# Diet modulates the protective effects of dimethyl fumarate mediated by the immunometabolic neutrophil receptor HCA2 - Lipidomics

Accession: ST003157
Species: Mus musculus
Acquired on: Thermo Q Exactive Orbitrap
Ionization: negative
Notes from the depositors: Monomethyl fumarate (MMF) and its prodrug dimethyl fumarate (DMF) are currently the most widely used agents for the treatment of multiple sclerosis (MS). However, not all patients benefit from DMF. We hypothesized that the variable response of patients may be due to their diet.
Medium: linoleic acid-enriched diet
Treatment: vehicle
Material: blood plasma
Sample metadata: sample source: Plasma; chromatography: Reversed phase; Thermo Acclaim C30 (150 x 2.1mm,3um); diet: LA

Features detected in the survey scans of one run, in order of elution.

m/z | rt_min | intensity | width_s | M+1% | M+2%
784.551 | 11.86 | 6.6e5 | 17 | 58 | -
842.535 | 11.86 | 4.8e5 | 14 | 54 | -
841.649 | 11.86 | 3.1e5 | 14 | 60 | -
1898.183 | 11.86 | 1.7e5 | 26 | 54 | -
1896.179 | 11.86 | 1.7e5 | 30 | - | -
1646.212 | 11.86 | 1.5e5 | 24 | - | -
1766.177 | 11.86 | 1.5e5 | 16 | 111 | -
2414.805 | 11.86 | 1.4e5 | 13 | - | -
1054.557 | 11.86 | 1.1e5 | 24 | - | -
2632.763 | 11.86 | 1.1e5 | 16 | 130 | -
2657.764 | 11.86 | 1.1e5 | 13 | 108 | 80
1651.212 | 11.86 | 1.0e5 | 17 | - | -
968.623 | 11.86 | 1.0e5 | 21 | - | -
810.566 | 11.92 | 7.6e5 | 16 | 57 | 18
704.562 | 11.92 | 6.3e5 | 23 | 41 | -
1576.189 | 11.92 | 4.5e5 | 20 | 77 | -
1713.190 | 11.92 | 1.8e5 | 39 | 58 | -
2683.766 | 11.92 | 1.6e5 | 24 | 159 | -
954.570 | 11.92 | 1.5e5 | 30 | - | -
922.581 | 11.92 | 1.3e5 | 27 | - | -
2751.744 | 11.92 | 1.1e5 | 16 | 138 | -
2607.766 | 11.92 | 9.0e4 | 17 | - | -
1834.171 | 11.92 | 8.7e4 | 16 | 134 | -
1964.161 | 11.92 | 8.7e4 | 13 | - | -
850.644 | 11.97 | 7.2e5 | 16 | 54 | 20
1872.175 | 11.97 | 6.9e5 | 23 | 98 | 61
1602.204 | 11.97 | 6.7e5 | 19 | 105 | 49
361.164 | 11.97 | 4.9e5 | 89 | - | -
804.636 | 11.97 | 3.4e5 | 12 | - | -
1940.165 | 11.97 | 3.3e5 | 21 | 128 | 73
1778.175 | 11.97 | 3.1e5 | 49 | 92 | 74
1846.163 | 11.97 | 1.8e5 | 29 | 86 | -
1725.210 | 11.97 | 1.7e5 | 29 | - | -
894.547 | 11.97 | 1.3e5 | 14 | - | -
1821.168 | 11.97 | 1.3e5 | 18 | 90 | -
1794.169 | 11.97 | 1.3e5 | 28 | - | -
2593.764 | 11.97 | 1.0e5 | 13 | - | -
2821.732 | 11.97 | 8.9e4 | 27 | - | -
1887.191 | 11.97 | 8.0e4 | 16 | - | -
2674.747 | 11.97 | 7.6e4 | 12 | - | -
